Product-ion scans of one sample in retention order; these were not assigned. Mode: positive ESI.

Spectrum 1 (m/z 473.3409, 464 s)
+++ (> 20 %): m/z 473.3448
++ (5–20 %): m/z 123.0457	402.2653	415.2636	325.2155	441.3331	289.1034	177.1094	217.0563	239.1155	453.2520	203.0253	369.1437	201.1602	140.0686	255.2302	263.2474	365.1596	437.2168	351.3072	399.0185	97.0654	403.2426	119.0826	223.1164	244.9698	271.9883	431.1693

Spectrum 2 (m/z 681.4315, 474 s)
+++ (> 20 %): m/z 681.4332
++ (5–20 %): m/z 679.4408	583.2896	439.8477	325.2008	677.4052	207.2131	108.1028	395.3303	677.4797	367.2061	502.3439	142.9796	242.9578	276.1545	487.2134	543.9465	577.3421	195.1248	209.1549	237.2136	523.3203	107.0821	231.1389	337.1383	566.3615	171.1078	353.0754

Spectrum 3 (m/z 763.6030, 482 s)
+++ (> 20 %): m/z 184.0734	185.0783
++ (5–20 %): m/z 133.0880	437.2248	186.0876	387.2026	321.1984	433.2477	283.1215	284.8802	172.0351	251.1434	759.6201	157.0657	227.1187	281.0882	322.1646	749.4094	136.1184	721.0271	153.1197	329.0370	726.4015	200.9542	229.1935	309.1788	393.1512	761.5114

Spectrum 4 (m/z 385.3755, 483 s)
+++ (> 20 %): m/z 324.3246	325.3316
++ (5–20 %): m/z 77.0399	327.3443	267.2648	341.2088	164.9193	95.0876	229.0219	326.2195	287.2369	107.0840	175.1070	141.0747	323.3000	192.8790	237.1489	341.1794	326.3326	186.8288	335.6576

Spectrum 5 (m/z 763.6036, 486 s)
+++ (> 20 %): m/z 184.0722
++ (5–20 %): m/z 185.0759	759.5672	763.5978	184.1029	337.0943	525.4366	124.9990	346.2766	339.2291	434.9666	524.3982	699.4033	761.4421	358.2900	647.3652	275.1675	315.1953	401.8465	299.1634	484.2646	408.3319	608.5602	537.3367	185.9090	195.0656	218.9375	415.3025

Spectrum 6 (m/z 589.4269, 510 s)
+++ (> 20 %): m/z 589.4230
++ (5–20 %): m/z 327.3372	411.3615	123.0764	466.7529	393.3600	487.4629	545.3608	233.0951	544.3215	99.0792	253.1888	319.0927	412.3672	230.9724	571.4197	341.3080	133.9746	571.3484	319.1743	411.4063	207.8773	265.1017	587.4779	126.1029	139.1453	165.0853	562.9079

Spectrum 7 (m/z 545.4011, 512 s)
+++ (> 20 %): m/z 545.4039
++ (5–20 %): m/z 319.2668	371.2585	434.7302	333.2004	173.1319	139.9744	394.6899	506.2852	174.1378	447.2826	510.3367	541.7785	295.2087	416.1901	240.0476	241.0928	526.4576	159.1252	242.8492	391.2419	527.1466	313.2325	520.5904	324.8676	517.6148	189.1073	187.1061

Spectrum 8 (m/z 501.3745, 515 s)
+++ (> 20 %): m/z 501.3760
++ (5–20 %): m/z 203.0113	399.2373	423.4651	499.3602	361.3221	153.0880	247.0808	123.1186	401.2137	368.3463	411.2741	242.8713	499.2837	387.2932	388.2679	405.3054	186.9162	191.0012	379.2957	405.3494	494.4274	438.2361	303.1931
+ (≤ 5 %): m/z 434.1592	478.1865	479.8703	258.1988

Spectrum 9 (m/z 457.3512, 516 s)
+++ (> 20 %): m/z 457.3488
++ (5–20 %): m/z 319.7650	227.0803	87.0447	133.1021	431.7686	93.0692	199.1468	246.8788	281.2488	163.1553	237.0332	403.3390	362.2221	242.2089	115.9603	441.2710	241.2014	451.2230	283.9355	229.1459	411.2783	441.3378	283.2024	439.3564	204.9818	347.7473	313.2649

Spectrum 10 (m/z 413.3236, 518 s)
+++ (> 20 %): m/z 413.3211
++ (5–20 %): m/z 158.9826	243.2029	151.1487	310.9575	200.8024	214.1523	122.0094	139.9511	227.1790	352.3589	155.1387	254.0884	145.1054	367.4045	147.1118	397.4321

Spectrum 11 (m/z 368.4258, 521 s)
+++ (> 20 %): m/z 324.3259	368.4229
++ (5–20 %): m/z 184.1891	119.0825	181.9326	269.8482	105.0715	192.0904	277.0634	135.1160	199.1492	335.2901	349.3275	365.1403	313.2818	326.3209	163.1499	200.1688	289.1470	364.6960	325.3323	289.3364
+ (≤ 5 %): m/z 250.9544	366.3302	166.1623

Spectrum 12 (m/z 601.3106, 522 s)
+++ (> 20 %): m/z 601.3098	315.0960	527.2373	179.0655	259.0346
++ (5–20 %): m/z 316.0983	497.2203	472.1807	371.1250	471.1858	545.2523	547.2436	502.2729	231.0394	427.2532	209.1550	546.2396	209.9665	215.8457	234.0586	500.2406	248.1193	394.9670	392.2892	430.2208	373.7375	158.8924	217.0682

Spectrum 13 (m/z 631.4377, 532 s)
+++ (> 20 %): m/z 631.4348
++ (5–20 %): m/z 189.1621	87.0427	201.1291	233.1135	167.0888	296.1284	299.2357	321.1523	311.1956	177.1729	181.1292	226.9482	334.8537	269.1044	307.1930	429.2562	545.8396	145.0622	264.8463	149.0201	234.1800	304.9120	217.1500	224.1211	421.3280	495.0149	497.3618

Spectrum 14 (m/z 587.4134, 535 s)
+++ (> 20 %): m/z 587.4161
++ (5–20 %): m/z 329.1637	199.1355	133.0882	425.3405	239.0819	162.9014	400.2546	286.8333	419.1766	499.0792	366.7874	459.3408	331.1358	352.8665	291.2402	307.2632	585.4330	385.2654	449.0886	174.1144	325.2013	333.1682	354.8221	498.8217	147.9133	287.1734	401.2938

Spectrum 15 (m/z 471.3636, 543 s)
+++ (> 20 %): m/z 471.3663
++ (5–20 %): m/z 415.4322	469.3810	418.3708	300.9677	123.0390	81.0695	151.1118	164.9322	205.2034	251.0427	251.1309	321.2484	289.1742	257.1518	357.1621	406.3460	413.2715	179.1762	219.0523	307.1201	363.1793	133.0835	346.7762	183.1843	440.3562	447.0389	147.1261

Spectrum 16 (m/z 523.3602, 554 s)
+++ (> 20 %): m/z 523.3586	211.0954
++ (5–20 %): m/z 521.3462	405.2533	205.1239	313.2858	503.3516	516.4856	267.1354	86.0958	124.0853	381.3309	133.1043	173.9885	293.1363	520.2510	381.1640	184.8888	128.0684	482.2595	506.3844	376.9339	140.0734	181.9436	293.2758	135.0793	295.9713	142.9298

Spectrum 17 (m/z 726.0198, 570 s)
+++ (> 20 %): m/z 685.4329	186.1242	175.1337	157.1031	686.4399
++ (5–20 %): m/z 117.0866	339.2902	687.4410	166.0907	724.4794	244.1627	589.5436	111.8403	302.2082	99.0832	351.7878	311.2901	271.0775	345.2195	215.1451	427.3472	242.1713	291.2189	456.3502	282.2827	229.1425	502.6778	585.5383

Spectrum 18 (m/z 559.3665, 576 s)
+++ (> 20 %): m/z 559.3644
++ (5–20 %): m/z 242.1089	190.9072	391.4025	234.1795	134.0159	275.1406	408.7770	136.0463	300.7844	313.2179	147.1330	391.0093	557.3985	157.1252	355.8215	178.8752	335.2458	512.3990	205.9126	191.1050	543.9961	552.9530	556.4034	101.0516	342.7707	265.8397	379.0119

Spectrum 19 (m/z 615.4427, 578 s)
+++ (> 20 %): m/z 615.4445
++ (5–20 %): m/z 229.1422	612.3808	179.0988	479.3163	189.1648	468.1840	263.2019	340.2438	569.3117	140.0731	269.9689	527.1056	372.0822	349.2753	459.2718	173.0978	264.1218	326.7835	561.3525	129.0531	245.1188	310.2316	313.3139	332.0981	613.3896	265.1922	175.1359

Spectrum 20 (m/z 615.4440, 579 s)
+++ (> 20 %): m/z 615.4445
++ (5–20 %): m/z 184.8886	312.2957	613.4188	211.0940	613.3810	261.1134	380.9929	87.0409	409.3449	242.8437	267.2878	175.1440	387.2507	611.8946	267.0182	548.1455	405.2529	240.2511	444.7220	573.3558	600.7981	329.2356	279.0292	243.1778	455.3190	345.1494	427.3555

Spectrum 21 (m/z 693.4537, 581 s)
+++ (> 20 %): m/z 693.4540	437.2126
++ (5–20 %): m/z 505.3564	691.4536	506.3557	636.1563	200.9460	209.0745	419.3190	551.3152	633.0266	637.4606	438.2234	272.0966	145.0910	211.0884	355.2416	483.3826	254.0978	361.2577	527.3755	286.2209	361.3031	139.0776	369.2039	691.3708	240.2358	519.8203

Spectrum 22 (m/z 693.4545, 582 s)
+++ (> 20 %): m/z 693.4541	691.4534
++ (5–20 %): m/z 483.3675	690.4589	438.2263	496.7724	506.3438	374.7986	484.3773	691.5874	245.1440	243.1500	235.1240	532.1702	201.0192	597.0961	317.1962	505.3479	450.5344	509.3766	107.0492	209.1146	227.1315	406.2701	585.4039	161.0923	437.2144	551.4946

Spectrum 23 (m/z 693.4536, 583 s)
+++ (> 20 %): m/z 693.4533
++ (5–20 %): m/z 437.2169	505.3484	111.0994	211.1067	253.1098	329.1488	435.3688	242.2826	351.2175	691.3882	491.3814	647.7242	284.8199	326.2090	408.2394	631.5164	117.9593	227.1247	423.7549	552.5016	87.0408	467.3631	613.5131	689.4343	97.0967	109.1074	146.9356

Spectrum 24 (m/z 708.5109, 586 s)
+++ (> 20 %): m/z 607.3907	551.3265	663.4521	552.3306	495.2675	608.3941	664.4554
++ (5–20 %): m/z 609.3937	608.4494	496.2730	665.4543	439.2011	184.0742	553.3340	705.4480	663.5797	234.1922	423.2847	404.8129	265.2249	465.3158	551.4550	537.4568	147.9446	446.3291	543.2698	693.3868	640.9330

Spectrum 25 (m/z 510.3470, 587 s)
+++ (> 20 %): m/z 510.3451	507.3615	153.0607	508.3671	106.0621	195.1302
++ (5–20 %): m/z 221.1343	279.0656	97.1006	246.8337	508.4615	381.8003	445.8545	493.4371	283.2688	135.9260	181.1372	375.1834	426.7967	133.0835	243.2831	327.2079	377.2076	395.9073	480.2747	508.5735	467.4105	472.0160

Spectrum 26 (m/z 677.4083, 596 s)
+++ (> 20 %): m/z 551.3278	663.4512	607.3903	495.2662	439.2047	608.3881	677.4072	87.0404
++ (5–20 %): m/z 496.2669	664.4565	418.3833	145.0862	283.2590	383.1574	552.3251	279.2286	117.0899	209.1176	496.3183	218.9230	303.0891	80.9461	414.2625	529.0613	631.5670	675.4650	378.0229	461.7211

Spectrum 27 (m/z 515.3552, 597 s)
+++ (> 20 %): m/z 515.3589
++ (5–20 %): m/z 270.2763	237.1492	213.0132	360.8155	513.3877	120.9860	337.8065	170.9081	233.1134	233.1651	299.0671	337.1601	382.7253	198.1239	166.1009	259.1512	79.9067	361.0043	405.1728	473.0833	199.1100	265.1472	154.0041	416.3200	234.1252	459.2381	381.7962

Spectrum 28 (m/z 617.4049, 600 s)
+++ (> 20 %): m/z 617.4027	615.5805	609.5070
++ (5–20 %): m/z 206.1385	157.1203	479.3428	89.0609	261.1823	284.2666	90.9733	203.1271	401.3326	447.2616	118.0824	181.9595	594.3980	561.1786	447.3457	291.2330	502.4059	615.4990	255.1474	614.4270	162.9037	242.8430	327.2798	220.1126	280.2657

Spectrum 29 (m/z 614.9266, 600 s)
+++ (> 20 %): m/z 157.1220	341.0768	99.0837	156.8441	186.1232	176.1450	252.8854	261.1664	609.2224	163.1118	305.1653	335.2173	87.0427	125.0848	336.0331	613.4246	162.9088	272.1750	421.7604	159.1428	190.8993	611.9976	311.1042	340.2843	341.1833	377.2306	527.4753	571.2042

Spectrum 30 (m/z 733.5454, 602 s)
+++ (> 20 %): m/z 733.5427	688.4336	731.4729
++ (5–20 %): m/z 689.4403	339.2871	731.5216	369.8008	340.2924	206.1328	393.8218	108.0841	563.2999	475.2260	87.0483	49.9057	491.3729	95.0858	315.1919	568.0751	699.4403	473.2910	496.3603	195.1775	365.2279	507.3550	533.3309	165.1288	367.3355

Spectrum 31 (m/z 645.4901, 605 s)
+++ (> 20 %): m/z 645.4913
++ (5–20 %): m/z 611.3829	641.9344	117.8384	231.1719	643.4944	283.2787	82.9470	479.0946	407.2961	267.1544	203.1412	395.3694	643.4097	610.9849	269.9494	284.8131	628.5375	643.6530	175.1334	302.8258	643.5924	267.2000	330.1124	311.1322	483.3750	470.4796	307.1165

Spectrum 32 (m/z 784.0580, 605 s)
+++ (> 20 %): m/z 184.0722	233.1745
++ (5–20 %): m/z 146.9814	186.1216	185.0742	575.4971	117.0903	300.7917	429.2971	389.2607	273.1958	61.9601	163.1144	467.3158	50.9290	363.2473	215.1450	159.1378	273.6954	117.9658	269.0390	121.1237	298.1842	389.2338	583.3610	80.9460	291.2210	100.0770

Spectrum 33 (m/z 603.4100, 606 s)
+++ (> 20 %): m/z 601.4673	603.4100
++ (5–20 %): m/z 101.0977	262.1904	242.2888	435.1282	545.5142	235.0476	353.2320	427.1375	371.2240	487.3270	384.1614	202.1282	321.1734	87.0408	267.0960	432.6893	501.4438	151.1509	270.2337	540.1279	463.3408	99.0782	251.1213	599.5218	237.1429	563.3467

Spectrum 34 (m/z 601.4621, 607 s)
+++ (> 20 %): m/z 601.4637
++ (5–20 %): m/z 599.4244	249.1626	433.1194	566.3845	333.0625	352.9817	598.5390	347.1759	172.0638	119.0933	184.8885	430.2984	89.0609	311.2970	226.9480	195.0052	435.3480	318.8620	433.0036	135.0051	429.3217	310.9179	447.2909	443.3101	597.4355	266.9660	399.1730

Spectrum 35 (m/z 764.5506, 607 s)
+++ (> 20 %): m/z 184.0721	762.6007	101.0694	204.1526	117.0919	185.0751
++ (5–20 %): m/z 233.1742	108.0820	625.5210	718.6590	617.3842	309.2382	262.1936	722.7895	284.8191	368.8875	215.1362	195.1523	367.2781	102.1297	137.1059	292.2176	383.9978	258.1664	684.4642	175.1368	762.4935	762.6790

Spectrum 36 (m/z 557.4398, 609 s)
+++ (> 20 %): m/z 557.4352
++ (5–20 %): m/z 154.0782	231.1027	361.1972	168.0538	109.0681	494.4492	302.7985	333.3060	221.1108	184.8878	299.2187	351.1992	554.8948	369.0519	536.3423	243.8449	130.0738	317.1750	334.3266	346.2104	531.3361	205.1979	284.8119	387.1757	315.1039	378.9240	448.2758

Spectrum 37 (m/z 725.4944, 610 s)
+++ (> 20 %): m/z 685.4349	686.4396
++ (5–20 %): m/z 87.0438	203.1315	687.4417	258.1607	229.1417	663.4563	145.0888	707.4600	206.1388	399.2389	607.3815	287.1854	261.1712	551.3622	686.5467	175.1337	475.2786	200.1210
+ (≤ 5 %): m/z 243.9350	533.3293	319.2215	337.2043	374.7528	166.0883	345.2163	199.8965

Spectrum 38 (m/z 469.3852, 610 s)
+++ (> 20 %): m/z 469.3886
++ (5–20 %): m/z 443.2063	284.8136	467.8067	133.9749	191.0755	144.9738	165.1648	242.2861	250.1273	440.1817	233.1563	407.2792	293.8208	242.8434	86.9297	426.2827	184.8889	307.1449	425.3366	198.8691	295.3015	302.1764	338.7209	205.0471	467.0674
+ (≤ 5 %): m/z 386.0698	466.5263

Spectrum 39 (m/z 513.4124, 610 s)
+++ (> 20 %): m/z 513.4115
++ (5–20 %): m/z 193.1170	189.0858	346.9729	480.3887	257.2670	426.7973	289.1408	109.0951	415.7854	190.8991	359.8274	139.1105	167.0633	511.8925	430.4601	176.0451	408.8030	184.8951	301.0578	469.3084	287.1635	296.8818	363.7798	511.6946	473.2872	457.3281	417.3433

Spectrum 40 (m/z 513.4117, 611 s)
+++ (> 20 %): m/z 513.4107
++ (5–20 %): m/z 190.8967	256.1711	179.2215	311.3043	192.0410	303.2310	208.8818	372.1671	249.1597	345.1200	361.1896	383.3363	133.0836	373.2225	408.7741	233.2259	363.7707
+ (≤ 5 %): m/z 287.2272	283.1719	318.7993	184.8872	217.8654	363.0696	401.2254	469.3128	331.9862	399.8250

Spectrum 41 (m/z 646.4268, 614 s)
+++ (> 20 %): m/z 646.4312	157.1292	215.1684	315.2341	206.1328	157.1147	321.1557	643.4010	389.2825	429.2825	643.9255	644.4399	113.1326	578.4791	260.8660	467.2171	203.1243	309.2033	475.2996	177.1149	644.5743	433.3596	259.1639	273.2156	353.2247	415.2863	504.6987	117.0930

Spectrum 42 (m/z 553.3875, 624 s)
+++ (> 20 %): m/z 553.3876	550.6218
++ (5–20 %): m/z 551.3696	254.2528	530.3484	133.0880	251.1969	284.8031	147.0079	173.0038	314.2995	517.1762	543.3297	140.9592	324.1443	357.0606	429.3136	80.9478	510.3771	214.1141	289.8743	378.9816	237.1031	281.2982	298.3490	206.8840	530.8362	551.6369

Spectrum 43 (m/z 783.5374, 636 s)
+++ (> 20 %): m/z 200.1238	783.5366	258.1664	203.1234	87.0437	229.1426	204.1289	570.9843	521.9215	157.1284	475.2877	267.1763	559.3873	258.1958	145.0853	231.1393	648.2015	780.5434	233.1747	132.1064	247.1717	302.2008	117.0893	262.1769	374.7493	602.5010	175.1312	316.2061

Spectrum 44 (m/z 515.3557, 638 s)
+++ (> 20 %): m/z 515.3549	513.4224
++ (5–20 %): m/z 124.1376	184.8878	115.9624	309.0956	215.0989	190.8997	151.0193	256.2606	458.3236	191.8925	448.1249	240.1437	363.7864	373.9415	276.9748	455.2986	345.2424	160.0296	201.8603	248.0976	284.2907	453.7814	399.2415	427.7879	473.2659	181.9438

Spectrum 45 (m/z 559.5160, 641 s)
+++ (> 20 %): m/z 559.5148
++ (5–20 %): m/z 515.3979
+ (≤ 5 %): m/z 515.3193	557.3671	225.0709	260.9457	271.1588	419.4928	184.0728	371.2349	390.3217	358.1463	184.8922	302.8253	544.3021	395.2304	301.1775	229.0487	343.1168	329.8663	135.0003	299.1490	357.1463	80.9441	312.9260	392.2997	535.7352	164.9344

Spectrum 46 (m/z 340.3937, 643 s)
+++ (> 20 %): m/z 340.3928
++ (5–20 %): m/z 321.1847	295.1853	296.1697	90.9735	268.2542	205.8107	282.0259	243.0820	319.8714	296.2998	198.1157	338.1284	293.9571
+ (≤ 5 %): m/z 286.6953	254.2944

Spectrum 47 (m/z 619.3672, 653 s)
+++ (> 20 %): m/z 619.3652	559.5059
++ (5–20 %): m/z 573.3676	309.0673	617.5776	449.2949	123.0435	335.1885	371.1555	172.0953	394.1811	557.4230	158.9599	176.0581	307.1970	539.9807	543.1495	322.7289	560.5060	617.4233	190.8995	241.0993	257.1138	616.5824	263.1862	605.2943	284.8101	357.2300

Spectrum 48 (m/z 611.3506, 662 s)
+++ (> 20 %): m/z 553.3877	313.1800
++ (5–20 %): m/z 555.3952	609.3848	554.3917	263.2012	244.0466	327.3592	89.0591	314.0390	80.9461	261.2805	286.8365	318.7487	328.3274	566.5717	588.4138	364.2638	335.0138	555.3678	249.7657	310.2986	310.3231	609.2961	300.2373	314.1865	364.7230	206.8956

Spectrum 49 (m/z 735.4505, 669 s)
+++ (> 20 %): m/z 735.4572
++ (5–20 %): m/z 372.2971	226.1431	216.9243	215.1624	571.8854	87.0408	158.9623	330.8170	420.2755	300.1714	265.0143	348.1951	417.2287	483.0664	588.4660	342.2414	377.2420	733.4766	733.5342	356.2008	166.0957	198.8603	503.1990	510.9563	218.9197	264.0023	316.9940

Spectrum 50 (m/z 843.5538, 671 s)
+++ (> 20 %): m/z 843.5504	200.1220	229.1374	841.5687	145.0829	87.0421	171.1237	345.7181	352.7576	261.1658	244.1581	752.8415	117.0994	359.2209	99.0831	162.9950	61.9679	287.1724	400.2500	436.8589	650.4335	115.0755	564.3521	604.7703	400.8229
++ (5–20 %): m/z 841.0716	208.8902	482.8481

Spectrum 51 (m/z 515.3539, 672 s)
+++ (> 20 %): m/z 515.3485
++ (5–20 %): m/z 164.0270	396.2197	184.9020	427.2812	469.3138	343.8283	371.2278	402.9828	379.7946	513.3317	469.3462	284.8138	345.2008	447.6904	306.9875	256.2675	332.8339	239.1368	496.2226	263.1665	381.8045	268.9770	441.3535	513.4172	386.2955	502.9004	360.9625

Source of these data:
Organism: Mus musculus
Mass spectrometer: maXis
Genotype: germ free
Sex: female
Health: healthy
Extract: ethanol-water (9:1)
Method: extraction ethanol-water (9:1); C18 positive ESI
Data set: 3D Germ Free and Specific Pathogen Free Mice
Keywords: mouse
